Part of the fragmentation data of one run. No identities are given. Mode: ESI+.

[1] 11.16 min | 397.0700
(190.032 4)
(234.149 69)
(236.038 100)
(264.033 5)
(282.043 14)
(351.065 11)
(379.061 4)
(397.071 9)

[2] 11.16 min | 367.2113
(81.070 7)
(93.071 8)
(95.086 8)
(107.086 7)
(109.102 11)
(119.086 7)
(121.102 8)
(123.081 8)
(137.096 10)
(149.096 8)
(161.096 7)
(239.180 10)
(257.190 53)
(267.175 34)
(277.179 10)
(285.185 78)
(293.175 8)
(303.196 100)
(321.208 12)
(331.191 34)
(349.204 10)
(367.210 59)

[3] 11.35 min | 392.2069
(96.045 4)
(118.065 8)
(146.060 48)
(149.024 5)
(272.100 4)
(281.081 5)
(282.085 8)
(313.108 33)
(314.111 72)
(355.118 26)
(356.121 100)

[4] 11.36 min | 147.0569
(92.058 4)
(118.066 31)
(119.069 100)

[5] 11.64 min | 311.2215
(70.066 100)
(81.071 4)
(95.086 4)
(99.081 4)
(123.081 5)
(168.139 84)
(196.134 35)
(275.201 8)
(293.150 4)
(294.077 5)

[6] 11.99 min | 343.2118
(81.071 67)
(85.029 97)
(93.071 45)
(95.086 73)
(97.065 82)
(107.086 60)
(109.102 55)
(119.086 69)
(121.102 72)
(123.081 84)
(125.097 59)
(139.112 77)
(193.123 54)
(211.133 53)
(249.150 44)
(261.185 72)
(265.086 50)
(271.170 81)
(289.181 100)
(293.082 54)
(307.099 66)
(325.109 44)

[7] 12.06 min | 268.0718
(105.034 100)
(162.055 5)
(193.098 7)
(209.118 4)
(268.072 27)

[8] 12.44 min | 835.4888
(153.091 6)
(167.107 5)
(257.191 8)
(265.217 6)
(275.201 59)
(293.212 100)
(311.222 23)

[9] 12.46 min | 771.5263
(153.091 6)
(167.107 6)
(239.180 4)
(257.191 9)
(265.217 6)
(275.201 63)
(293.212 100)
(311.223 15)
(353.248 15)
(371.259 21)

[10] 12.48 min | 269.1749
(67.055 45)
(81.071 82)
(83.086 43)
(93.071 69)
(95.086 68)
(97.065 65)
(99.045 36)
(99.081 49)
(107.086 58)
(109.065 45)
(109.102 45)
(111.045 48)
(111.081 56)
(113.060 72)
(121.102 64)
(123.081 100)
(135.117 41)
(149.133 54)
(159.117 53)
(233.154 41)
(251.164 34)
(269.174 50)

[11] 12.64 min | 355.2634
(81.071 100)
(93.071 61)
(95.086 91)
(105.070 58)
(107.086 99)
(109.102 83)
(119.086 58)
(121.102 84)
(123.081 40)
(131.086 40)
(133.102 86)
(135.117 47)
(137.096 54)
(145.102 61)
(147.117 60)
(153.091 58)
(159.117 79)
(161.133 43)
(173.133 39)
(199.149 41)
(213.164 86)
(241.195 42)

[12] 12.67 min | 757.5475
(245.154 5)
(271.170 5)
(279.233 14)
(335.238 8)
(353.248 100)
(371.258 75)

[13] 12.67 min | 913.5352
(180.102 5)
(245.154 5)
(271.170 5)
(335.238 8)
(353.248 100)
(355.264 13)
(371.258 75)
(373.274 4)
(389.270 5)

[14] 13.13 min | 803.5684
(159.117 4)
(213.128 4)
(281.227 5)
(323.238 13)
(341.248 100)
(355.264 12)
(359.258 11)

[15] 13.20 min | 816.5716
(159.117 7)
(271.169 6)
(319.242 5)
(335.237 9)
(336.241 5)
(337.253 19)
(353.248 18)
(354.251 10)
(355.262 100)
(356.266 15)
(371.258 7)
(372.262 4)
(373.273 31)
(374.277 5)

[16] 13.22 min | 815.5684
(159.117 6)
(245.153 10)
(253.159 7)
(271.169 20)
(317.226 12)
(319.242 5)
(335.237 36)
(336.240 5)
(337.252 16)
(353.247 70)
(354.251 11)
(355.261 100)
(356.266 4)
(371.257 29)
(372.261 5)
(373.272 36)
(389.268 10)

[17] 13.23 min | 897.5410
(245.154 4)
(337.253 8)
(353.249 6)
(354.252 4)
(355.264 100)
(356.267 23)
(357.270 5)
(373.274 20)
(374.278 5)

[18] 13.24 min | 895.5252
(245.154 6)
(271.170 6)
(335.238 10)
(337.253 5)
(353.248 19)
(355.263 100)
(371.259 8)
(373.274 21)

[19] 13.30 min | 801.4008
(86.097 8)
(236.038 38)
(282.043 4)
(321.127 25)
(349.122 100)
(395.128 67)

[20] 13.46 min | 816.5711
(159.117 10)
(319.242 6)
(337.253 21)
(355.262 100)
(373.273 40)
(391.284 5)

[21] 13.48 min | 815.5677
(159.117 11)
(161.133 5)
(245.154 4)
(271.170 7)
(317.227 6)
(319.243 6)
(335.237 23)
(337.253 19)
(343.264 4)
(353.248 62)
(355.263 100)
(356.267 5)
(369.243 5)
(370.246 5)
(371.258 61)
(373.274 38)
(389.269 13)
(391.285 5)

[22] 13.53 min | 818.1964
(159.117 12)
(161.132 4)
(319.242 6)
(337.252 20)
(338.256 4)
(355.260 100)
(356.266 21)
(373.273 39)
(374.276 8)
(391.284 4)

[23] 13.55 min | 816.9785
(159.117 10)
(319.242 6)
(337.253 19)
(355.262 100)
(373.273 41)
(391.284 4)

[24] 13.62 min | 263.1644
(79.055 20)
(81.070 21)
(83.050 43)
(93.070 32)
(107.086 40)
(109.065 22)
(109.101 24)
(119.086 35)
(121.102 51)
(123.081 24)
(133.102 57)
(137.096 81)
(147.081 19)
(147.117 21)
(149.096 42)
(161.096 34)
(185.133 24)
(203.107 19)
(203.143 44)
(217.159 21)
(245.154 28)
(263.163 100)

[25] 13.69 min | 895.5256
(157.102 4)
(159.117 5)
(317.227 6)
(335.238 33)
(343.264 16)
(353.248 100)
(355.264 45)
(371.259 50)
(373.275 9)
(389.269 39)
(407.280 6)

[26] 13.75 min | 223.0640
(85.029 8)
(139.112 5)
(149.024 100)
(207.032 9)
(209.012 5)
(223.064 28)

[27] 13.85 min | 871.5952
(95.086 5)
(323.238 8)
(341.248 19)
(351.233 14)
(359.258 5)
(369.243 9)
(387.255 6)
(405.264 100)
(406.268 5)
(411.290 6)
(423.275 8)

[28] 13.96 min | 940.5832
(126.022 21)
(208.064 7)
(227.144 8)
(253.159 10)
(317.227 27)
(335.238 100)
(336.241 5)
(353.248 23)
(378.173 5)
(460.253 71)
(478.264 49)
(496.274 8)

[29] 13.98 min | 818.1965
(319.242 4)
(337.252 7)
(355.262 100)
(356.265 21)
(373.272 25)
(374.276 5)

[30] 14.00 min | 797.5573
(245.154 5)
(319.243 4)
(335.237 7)
(337.253 7)
(353.248 23)
(355.263 100)
(356.267 4)
(371.259 12)
(373.274 15)
(389.269 9)

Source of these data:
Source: Mus musculus
MS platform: Q-Exactive
Study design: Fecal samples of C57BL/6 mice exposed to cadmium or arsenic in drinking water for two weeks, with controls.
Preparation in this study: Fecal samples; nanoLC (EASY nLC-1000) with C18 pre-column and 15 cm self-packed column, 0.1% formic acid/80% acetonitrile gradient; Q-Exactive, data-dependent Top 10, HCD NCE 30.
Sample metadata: time: 2 weeks exposure; method: nanoLC Q-Exactive positive DDA; material: feces; medium: drinking water; strain: C57BL/6
Project: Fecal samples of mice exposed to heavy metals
